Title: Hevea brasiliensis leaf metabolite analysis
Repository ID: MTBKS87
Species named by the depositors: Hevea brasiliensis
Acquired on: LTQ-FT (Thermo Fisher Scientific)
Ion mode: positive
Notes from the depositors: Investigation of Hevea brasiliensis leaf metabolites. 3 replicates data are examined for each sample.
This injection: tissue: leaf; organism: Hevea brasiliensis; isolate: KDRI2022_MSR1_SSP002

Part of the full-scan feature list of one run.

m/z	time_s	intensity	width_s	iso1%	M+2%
249.206	2259	8.0e3	37	-	-
379.029	2259	7.1e3	48	-	-
803.290	2259	7.1e3	17	-	-
405.459	2259	6.9e3	20	-	-
266.233	2259	6.6e3	15	-	-
309.004	2261	7.4e3	35	-	-
298.189	2263	4.5e3	23	-	-
1119.406	2264	7.2e3	15	-	-
801.275	2264	6.7e3	7	-	-
304.634	2266	1.1e4	32	-	-
405.208	2266	9.8e3	43	-	-
583.218	2266	9.5e3	7	-	-
562.342	2266	8.5e3	122	-	-
1047.350	2266	8.0e3	9	-	-
405.447	2266	7.0e3	61	-	-
780.324	2266	6.4e3	10	-	-
745.287	2266	5.9e3	21	-	-
229.141	2266	4.3e3	24	-	-
235.184	2266	3.7e3	15	-	-
307.994	2268	1.6e4	622	-	-
605.200	2268	1.6e4	11	-	-
1029.375	2268	9.8e3	15	-	-
405.459	2268	6.5e3	23	-	-
266.233	2268	5.7e3	17	-	-
818.413	2268	4.3e3	11	-	-
540.612	2270	2.1e4	57	-	-
893.322	2270	1.9e4	12	48	-
304.641	2270	1.4e4	12	46	-
893.270	2270	3.8e3	16	-	-
888.367	2272	5.7e3	18	-	-
249.202	2274	4.0e3	27	-	-
627.244	2278	2.1e4	12	-	-
662.281	2278	1.8e4	10	-	-
667.207	2278	6.4e3	8	-	-
761.279	2278	4.3e3	14	-	-
570.325	2280	6.1e3	22	-	-
643.239	2280	5.3e3	29	-	-
405.709	2284	6.3e3	25	-	-
1124.731	2284	4.8e3	31	-	-
822.410	2286	4.7e3	10	-	-
311.988	2288	5.6e3	43	-	-
470.357	2290	9.8e3	19	-	-
305.136	2290	8.2e3	25	-	-
1120.728	2290	7.9e3	15	-	-
305.142	2290	7.7e3	41	-	-
405.459	2290	7.5e3	54	-	-
833.284	2292	2.1e4	9	54	-
828.346	2292	1.4e4	6	-	-
833.255	2292	1.2e4	9	64	-
208.039	2292	7.9e3	11	-	-
405.196	2292	7.3e3	59	-	-
1103.704	2292	7.1e3	26	-	-
417.155	2292	6.9e3	35	-	-
266.233	2292	4.9e3	16	-	-
1089.397	2292	4.9e3	23	-	-
381.035	2293	1.1e4	22	-	-
1118.640	2295	4.1e3	68	-	-
1059.385	2299	1.7e4	12	51	-
540.947	2299	1.2e4	27	-	-
305.142	2299	4.8e3	8	-	-
811.877	2299	4.6e3	58	-	-
236.184	2301	1.5e4	13	-	-
863.311	2303	5.8e3	13	-	-
405.200	2305	4.6e3	19	48	-
607.191	2307	1.4e4	7	43	-
602.260	2307	1.3e4	7	-	-
667.236	2307	1.2e4	11	40	-
379.039	2309	2.5e4	45	-	-
345.264	2309	1.0e4	7	-	-
405.208	2309	8.7e3	34	-	-
612.209	2309	8.0e3	33	-	-
377.032	2309	7.9e3	60	-	-
249.206	2309	7.8e3	29	-	-
382.029	2309	6.9e3	33	-	-
405.447	2309	5.5e3	15	-	-
311.995	2310	2.0e4	31	-	-
304.634	2310	1.0e4	48	-	-
309.004	2310	7.1e3	40	-	-
266.233	2310	6.3e3	11	-	-
385.246	2310	5.8e3	7	-	-
363.274	2310	5.4e3	7	-	-
539.617	2310	4.9e3	25	-	-
626.279	2310	4.8e3	25	-	-
828.345	2312	1.7e4	9	-	-
833.284	2312	1.4e4	11	40	-
474.232	2312	1.3e4	5	-	-
381.036	2312	1.2e4	21	-	-
833.255	2312	1.1e4	9	48	-
469.339	2312	4.4e3	148	-	-
821.893	2312	4.2e3	23	-	-
417.154	2314	5.0e3	12	-	-
818.911	2314	4.2e3	21	-	-
567.223	2314	3.9e3	9	-	-
236.184	2316	1.9e4	18	-	-
479.174	2316	8.2e3	8	-	-
208.039	2316	5.4e3	25	-	-
822.409	2316	4.2e3	27	-	-
479.183	2316	3.9e3	10	-	-
637.226	2318	1.0e4	10	-	-
551.352	2324	3.6e3	26	-	-
